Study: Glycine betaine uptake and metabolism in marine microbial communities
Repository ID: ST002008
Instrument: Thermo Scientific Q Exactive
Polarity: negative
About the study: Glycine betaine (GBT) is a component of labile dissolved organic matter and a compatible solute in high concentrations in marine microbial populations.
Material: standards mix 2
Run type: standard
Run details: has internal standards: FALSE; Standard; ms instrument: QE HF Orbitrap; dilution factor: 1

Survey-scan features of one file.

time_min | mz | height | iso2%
9.87 | 60.980 | 4.4e5 | -
9.87 | 225.038 | 2.9e5 | -
9.87 | 138.019 | 1.2e5 | -
9.89 | 73.028 | 9.6e5 | -
9.89 | 61.017 | 8.9e5 | -
9.90 | 407.120 | 2.7e5 | -
9.90 | 266.052 | 2.4e5 | -
9.91 | 99.008 | 2.9e5 | -
9.91 | 210.059 | 1.7e5 | -
9.91 | 113.060 | 1.5e5 | -
9.91 | 560.876 | 1.1e5 | -
9.91 | 141.000 | 9.6e4 | -
9.93 | 60.983 | 8.8e5 | -
9.93 | 268.104 | 1.9e5 | -
9.93 | 100.003 | 1.6e5 | -
9.95 | 206.103 | 2.1e5 | -
9.96 | 110.035 | 2.7e5 | -
9.96 | 107.024 | 1.7e5 | -
9.96 | 96.056 | 1.3e5 | -
9.96 | 125.899 | 1.0e5 | -
9.98 | 227.045 | 5.8e5 | -
9.98 | 345.098 | 3.7e5 | -
9.98 | 328.071 | 2.9e5 | -
9.98 | 246.047 | 2.2e5 | -
9.99 | 125.005 | 1.3e5 | -
10.00 | 79.956 | 4.0e5 | -
10.00 | 68.013 | 3.5e5 | -
10.00 | 61.027 | 3.0e5 | -
10.00 | 111.055 | 2.8e5 | -
10.00 | 171.138 | 1.9e5 | -
10.00 | 199.170 | 1.2e5 | -
10.00 | 146.071 | 1.2e5 | -
10.00 | 108.056 | 9.5e4 | -
10.00 | 108.031 | 9.0e4 | -
10.02 | 65.013 | 4.6e5 | -
10.02 | 217.072 | 3.2e5 | -
10.02 | 456.101 | 2.4e5 | -
10.02 | 138.066 | 1.8e5 | -
10.02 | 469.055 | 1.4e5 | -
10.02 | 111.019 | 1.1e5 | -
10.03 | 163.062 | 3.5e5 | -
10.03 | 171.516 | 2.0e5 | -
10.03 | 95.024 | 1.6e5 | -
10.05 | 94.034 | 1.2e5 | -
10.06 | 189.076 | 8.8e5 | -
10.06 | 271.004 | 4.0e5 | -
10.06 | 181.046 | 1.7e5 | -
10.06 | 116.933 | 1.5e5 | -
10.06 | 366.022 | 1.1e5 | -
10.08 | 145.051 | 5.9e5 | -
10.08 | 105.045 | 3.5e5 | -
10.08 | 288.064 | 2.1e5 | -
10.08 | 124.051 | 2.1e5 | -
10.08 | 100.039 | 1.4e5 | -
10.08 | 93.008 | 1.2e5 | -
10.09 | 181.059 | 2.1e5 | -
10.09 | 122.035 | 2.0e5 | -
10.09 | 560.876 | 1.6e5 | -
10.11 | 195.051 | 2.1e5 | -
10.11 | 102.055 | 1.6e5 | -
10.11 | 76.990 | 1.0e5 | -
10.14 | 136.051 | 3.2e5 | -
10.14 | 201.077 | 2.0e5 | -
10.14 | 213.073 | 1.7e5 | -
10.14 | 72.008 | 1.5e5 | -
10.14 | 173.046 | 1.4e5 | -
10.14 | 199.170 | 1.2e5 | -
10.15 | 378.108 | 9.8e5 | -
10.15 | 60.870 | 6.2e5 | -
10.18 | 147.029 | 1.4e5 | -
10.18 | 128.071 | 9.9e4 | -
10.20 | 316.089 | 2.9e5 | -
10.20 | 74.023 | 1.8e5 | -
10.20 | 138.019 | 1.4e5 | -
10.20 | 293.176 | 1.4e5 | -
10.21 | 218.049 | 7.7e5 | -
10.21 | 174.059 | 7.5e5 | -
10.21 | 395.167 | 4.4e5 | -
10.23 | 118.040 | 4.9e5 | -
10.23 | 121.051 | 4.8e5 | -
10.23 | 130.040 | 4.0e5 | -
10.23 | 148.051 | 3.9e5 | -
10.23 | 131.035 | 3.8e5 | -
10.23 | 140.071 | 2.4e5 | -
10.23 | 61.005 | 2.1e5 | -
10.23 | 130.069 | 1.6e5 | -
10.23 | 177.077 | 1.4e5 | -
10.23 | 184.061 | 1.3e5 | -
10.24 | 289.070 | 3.7e5 | -
10.24 | 202.072 | 2.5e5 | -
10.24 | 275.075 | 2.4e5 | -
10.24 | 325.032 | 1.5e5 | -
10.26 | 291.067 | 1.3e5 | -
10.27 | 423.163 | 3.1e5 | -
10.27 | 565.237 | 1.7e5 | -
10.27 | 240.031 | 1.2e5 | -
10.29 | 337.906 | 8.8e5 | -
10.30 | 174.077 | 4.9e5 | -
10.30 | 322.115 | 3.5e5 | -
10.30 | 164.035 | 1.8e5 | -
10.30 | 102.055 | 1.3e5 | -
10.30 | 284.268 | 1.2e5 | -
10.32 | 304.104 | 4.8e5 | -
10.32 | 165.040 | 1.9e5 | -
10.32 | 239.140 | 8.8e4 | -
10.33 | 61.027 | 2.9e5 | -
10.33 | 459.139 | 2.5e5 | -
10.33 | 227.890 | 1.8e5 | -
10.33 | 71.013 | 1.7e5 | -
10.35 | 92.049 | 1.6e5 | -
10.35 | 284.075 | 1.2e5 | -
10.36 | 203.056 | 2.0e5 | -
10.39 | 293.176 | 1.3e5 | -
10.39 | 72.008 | 1.3e5 | -
10.39 | 135.944 | 7.9e4 | -
10.41 | 89.023 | 2.0e5 | -
10.42 | 181.071 | 9.5e5 | -
10.42 | 461.136 | 9.4e4 | -
10.44 | 339.904 | 3.6e5 | -
10.44 | 61.998 | 2.1e5 | -
10.44 | 220.082 | 1.0e5 | -
10.44 | 105.935 | 7.9e4 | -
10.45 | 273.989 | 4.4e5 | -
10.45 | 345.131 | 2.0e5 | -
10.45 | 129.055 | 1.1e5 | -
10.48 | 227.894 | 1.9e5 | -
10.48 | 118.040 | 1.7e5 | -
10.50 | 109.040 | 7.7e5 | -
10.50 | 132.056 | 6.2e5 | -
10.50 | 121.051 | 2.7e5 | -
10.50 | 130.040 | 2.4e5 | -
10.50 | 131.035 | 2.1e5 | -
10.50 | 180.957 | 1.1e5 | -
10.52 | 163.062 | 2.7e5 | -
10.52 | 88.039 | 2.4e5 | -
10.53 | 60.870 | 7.9e5 | -
10.53 | 486.158 | 3.8e5 | -
10.53 | 65.013 | 2.9e5 | -
10.55 | 61.017 | 7.9e5 | -
10.55 | 125.899 | 9.6e4 | -
10.56 | 87.019 | 1.8e5 | -
10.58 | 135.029 | 1.0e5 | -
10.59 | 332.057 | 1.4e5 | -
10.59 | 157.012 | 1.0e5 | -
10.61 | 663.285 | 3.4e5 | -
10.61 | 293.176 | 1.1e5 | -
10.64 | 143.070 | 2.8e5 | -
10.65 | 61.027 | 2.5e5 | -
10.65 | 199.170 | 1.2e5 | -
10.67 | 61.017 | 9.3e5 | -
10.67 | 61.009 | 1.8e5 | -
10.67 | 61.037 | 1.2e5 | -
10.67 | 100.003 | 1.1e5 | -
10.69 | 331.555 | 6.2e5 | -
10.69 | 60.870 | 6.1e5 | -
10.69 | 61.036 | 2.5e5 | -
10.69 | 241.012 | 1.7e5 | -
10.69 | 96.056 | 8.9e4 | -
10.70 | 619.221 | 2.4e5 | -
10.70 | 231.087 | 1.9e5 | -
10.72 | 145.051 | 6.7e5 | -
10.72 | 91.029 | 5.7e5 | -
10.72 | 68.013 | 4.5e5 | -
10.72 | 131.035 | 3.1e5 | -
10.72 | 111.055 | 2.7e5 | -
10.72 | 150.066 | 2.4e5 | -
10.72 | 107.043 | 1.9e5 | -
10.72 | 122.035 | 1.9e5 | -
10.72 | 138.066 | 1.7e5 | -
10.72 | 133.051 | 1.6e5 | -
10.72 | 164.035 | 1.6e5 | -
10.72 | 186.078 | 1.5e5 | -
10.72 | 217.033 | 1.5e5 | -
10.72 | 72.008 | 1.3e5 | -
10.73 | 110.035 | 1.2e5 | -
10.75 | 61.027 | 2.7e5 | -
10.75 | 173.045 | 1.2e5 | -
10.76 | 141.055 | 9.7e5 | -
10.76 | 154.947 | 6.7e5 | -
10.76 | 95.979 | 5.8e5 | -
10.76 | 194.905 | 4.3e5 | -
10.76 | 197.055 | 2.5e5 | -
10.76 | 293.176 | 1.5e5 | -
10.78 | 173.957 | 2.3e5 | -
10.79 | 97.065 | 9.3e5 | -
10.83 | 96.976 | 4.2e5 | -
10.83 | 213.073 | 1.6e5 | -
10.86 | 61.017 | 8.5e5 | -
10.86 | 61.027 | 3.3e5 | -
10.88 | 116.927 | 7.1e5 | -
10.88 | 61.005 | 3.2e5 | -
10.88 | 61.010 | 1.7e5 | -
10.88 | 232.925 | 1.4e5 | -
10.89 | 61.036 | 2.5e5 | -
10.89 | 174.954 | 1.9e5 | -
10.89 | 208.934 | 1.2e5 | -
10.91 | 227.890 | 2.3e5 | -
10.91 | 128.034 | 1.4e5 | -
10.92 | 114.935 | 3.3e5 | -
10.92 | 560.876 | 1.5e5 | -
10.94 | 145.051 | 5.4e5 | -
10.94 | 150.066 | 1.9e5 | -
10.94 | 95.024 | 1.9e5 | -
10.94 | 177.078 | 1.5e5 | -
10.94 | 110.035 | 1.5e5 | -
10.94 | 122.035 | 1.4e5 | -
10.96 | 109.040 | 9.9e5 | -
10.96 | 61.017 | 6.8e5 | -
10.96 | 91.029 | 4.9e5 | -
10.96 | 82.040 | 3.9e5 | -
10.96 | 82.029 | 3.6e5 | -
10.96 | 65.013 | 3.4e5 | -
10.96 | 148.051 | 3.4e5 | -
10.96 | 121.051 | 3.3e5 | -
10.96 | 136.051 | 3.1e5 | -
10.96 | 68.013 | 3.0e5 | -
10.96 | 134.035 | 2.8e5 | -
10.96 | 131.035 | 2.6e5 | -
10.96 | 159.067 | 2.0e5 | -
10.96 | 133.051 | 1.9e5 | -
10.96 | 111.055 | 1.8e5 | -
10.96 | 99.019 | 1.7e5 | -
10.96 | 138.066 | 1.7e5 | -
10.96 | 268.076 | 1.7e5 | -
10.96 | 89.023 | 1.6e5 | -
10.96 | 181.014 | 1.6e5 | -
10.96 | 227.045 | 1.3e5 | -
10.97 | 214.080 | 1.9e5 | -
10.97 | 199.170 | 1.5e5 | -
10.99 | 186.078 | 2.4e5 | -
10.99 | 72.008 | 1.8e5 | -
10.99 | 71.013 | 1.4e5 | -
10.99 | 459.139 | 1.0e5 | -
11.00 | 113.023 | 8.8e4 | -
11.02 | 138.019 | 1.4e5 | -
11.02 | 189.077 | 1.4e5 | -
11.04 | 205.159 | 1.7e5 | -
11.04 | 246.930 | 1.1e5 | -
11.05 | 100.039 | 2.1e5 | -
11.05 | 293.176 | 1.0e5 | -
11.07 | 180.958 | 2.0e5 | -
11.07 | 156.943 | 1.3e5 | -
11.08 | 61.017 | 9.7e5 | -
11.10 | 140.965 | 2.2e5 | -
11.10 | 148.961 | 1.2e5 | -
11.10 | 134.960 | 1.1e5 | -
11.10 | 162.959 | 1.0e5 | -
11.12 | 132.983 | 1.2e5 | -
11.13 | 171.067 | 3.5e5 | -
11.13 | 130.040 | 2.7e5 | -
11.13 | 120.056 | 2.6e5 | -
11.13 | 159.067 | 2.6e5 | -
11.13 | 161.045 | 2.6e5 | -
11.13 | 157.051 | 2.3e5 | -
11.13 | 133.051 | 1.8e5 | -
11.13 | 71.013 | 1.3e5 | -
11.15 | 123.055 | 1.9e5 | -
11.15 | 173.082 | 1.2e5 | -
11.16 | 88.003 | 1.6e5 | -
11.18 | 108.011 | 2.7e5 | -
11.18 | 61.010 | 1.4e5 | -
11.18 | 99.008 | 1.0e5 | -
11.19 | 114.935 | 2.5e5 | -
11.21 | 61.002 | 5.6e5 | -
11.22 | 145.061 | 4.5e5 | -
11.22 | 280.104 | 1.6e5 | -
11.24 | 60.870 | 6.1e5 | -
11.24 | 60.974 | 1.8e5 | -
11.26 | 132.056 | 9.8e5 | -
11.26 | 145.051 | 5.1e5 | -
11.26 | 92.024 | 3.9e5 | -
11.26 | 148.051 | 3.8e5 | -
11.26 | 173.045 | 3.8e5 | -
11.26 | 136.051 | 3.5e5 | -
11.26 | 68.013 | 3.0e5 | -
11.26 | 65.013 | 2.7e5 | -
11.26 | 312.130 | 2.4e5 | -
11.26 | 150.066 | 2.3e5 | -
11.26 | 111.055 | 2.1e5 | -
11.26 | 95.024 | 2.1e5 | -
11.26 | 114.019 | 1.8e5 | -
11.26 | 213.073 | 1.5e5 | -
11.26 | 162.067 | 1.1e5 | -
11.27 | 157.012 | 1.2e5 | -
11.27 | 129.055 | 1.1e5 | -
11.29 | 331.115 | 3.3e5 | -
11.30 | 173.957 | 1.3e5 | -
11.30 | 100.039 | 9.3e4 | -
11.32 | 103.039 | 6.3e5 | -
11.32 | 105.935 | 5.5e5 | -
11.32 | 121.051 | 4.3e5 | -
11.32 | 98.966 | 3.8e5 | -
11.32 | 96.959 | 3.4e5 | -
11.32 | 80.011 | 2.2e5 | -
11.36 | 61.017 | 8.9e5 | -
11.36 | 116.927 | 6.3e5 | -
11.36 | 340.050 | 1.8e5 | -
11.36 | 72.008 | 1.5e5 | -
11.38 | 115.039 | 2.9e5 | -
11.39 | 61.998 | 1.9e5 | -
11.39 | 116.933 | 1.5e5 | -
11.39 | 147.048 | 1.3e5 | -
11.41 | 88.039 | 5.6e5 | -
11.41 | 85.028 | 2.5e5 | -
11.41 | 560.876 | 1.3e5 | -
11.42 | 60.978 | 2.6e5 | -
11.42 | 135.944 | 1.2e5 | -
11.44 | 99.008 | 1.2e5 | -
11.45 | 157.061 | 7.5e5 | -
11.45 | 60.981 | 3.0e5 | -
11.45 | 132.983 | 1.1e5 | -
11.47 | 60.870 | 6.5e5 | -
11.47 | 114.935 | 2.2e5 | -
11.48 | 134.046 | 1.2e5 | -
11.52 | 227.893 | 2.2e5 | -
11.55 | 61.005 | 1.8e5 | -
11.56 | 347.060 | 2.4e5 | -
11.58 | 104.034 | 1.3e5 | -
11.58 | 148.961 | 1.1e5 | -
11.59 | 130.040 | 2.9e5 | -
11.59 | 159.067 | 2.2e5 | -
11.59 | 114.019 | 1.6e5 | -
11.59 | 189.077 | 1.4e5 | -
11.59 | 256.095 | 1.2e5 | -
11.61 | 171.006 | 3.8e5 | -
11.62 | 318.096 | 3.7e5 | -
11.64 | 102.055 | 5.4e5 | -
11.64 | 186.025 | 1.6e5 | -
11.65 | 60.979 | 5.5e5 | -
11.65 | 161.045 | 3.3e5 | -
11.65 | 175.061 | 3.1e5 | -
11.65 | 168.027 | 2.5e5 | -
11.67 | 91.029 | 5.9e5 | -
11.67 | 319.051 | 2.8e5 | -
11.67 | 133.051 | 1.8e5 | -
11.69 | 132.056 | 8.0e5 | -
11.69 | 145.051 | 7.2e5 | -
11.69 | 65.013 | 6.0e5 | -
11.69 | 92.024 | 4.7e5 | -
11.69 | 68.013 | 4.7e5 | -
11.69 | 82.029 | 4.6e5 | -
11.69 | 120.056 | 4.4e5 | -
11.69 | 163.062 | 4.1e5 | -
11.69 | 136.051 | 3.8e5 | -
11.69 | 171.067 | 3.6e5 | -
11.69 | 157.051 | 3.4e5 | -
11.69 | 81.045 | 2.9e5 | -
11.69 | 124.051 | 2.8e5 | -
11.69 | 105.045 | 2.8e5 | -
11.69 | 123.055 | 2.5e5 | -
11.69 | 186.078 | 2.4e5 | -
11.69 | 111.055 | 2.0e5 | -
11.69 | 125.034 | 1.8e5 | -
11.69 | 111.019 | 1.4e5 | -
11.70 | 293.176 | 1.8e5 | -
11.70 | 560.876 | 1.4e5 | -
11.72 | 60.870 | 8.2e5 | -
11.72 | 128.034 | 5.9e5 | -
11.73 | 74.023 | 2.4e5 | -
11.75 | 100.984 | 3.1e5 | -
11.75 | 213.073 | 1.6e5 | -
11.78 | 61.027 | 2.8e5 | -
11.78 | 72.008 | 1.4e5 | -
11.80 | 540.054 | 4.7e5 | -
11.80 | 89.023 | 1.4e5 | -
11.80 | 141.001 | 9.2e4 | -
11.81 | 101.034 | 1.3e5 | -
11.83 | 171.138 | 1.8e5 | -
11.84 | 211.037 | 3.8e5 | -
11.86 | 145.051 | 7.5e5 | -
11.86 | 91.029 | 7.4e5 | -
11.86 | 118.040 | 6.6e5 | -
11.86 | 131.035 | 6.4e5 | -
11.86 | 120.056 | 5.7e5 | -
11.86 | 171.067 | 4.3e5 | -
11.86 | 134.035 | 4.1e5 | -
11.86 | 341.109 | 3.9e5 | -
11.86 | 61.036 | 3.2e5 | -
11.86 | 121.040 | 1.9e5 | -
11.87 | 150.066 | 2.5e5 | -
11.89 | 61.037 | 1.2e5 | -
11.91 | 214.048 | 3.6e5 | -
11.91 | 132.029 | 3.5e5 | -
11.91 | 186.078 | 2.2e5 | -
11.91 | 110.035 | 2.0e5 | -
11.94 | 213.073 | 1.7e5 | -
11.95 | 61.027 | 3.2e5 | -
11.95 | 247.081 | 1.9e5 | -
11.95 | 80.916 | 1.1e5 | -
11.97 | 87.019 | 2.0e5 | -
11.98 | 215.074 | 1.9e5 | -
11.98 | 129.091 | 1.8e5 | -
12.00 | 172.976 | 2.6e5 | -
12.00 | 189.979 | 2.4e5 | -
12.00 | 207.977 | 1.4e5 | -
12.02 | 156.998 | 3.7e5 | -
12.02 | 150.066 | 1.6e5 | -
12.03 | 147.029 | 5.8e5 | -
12.03 | 227.888 | 2.3e5 | -
12.03 | 145.013 | 2.0e5 | -
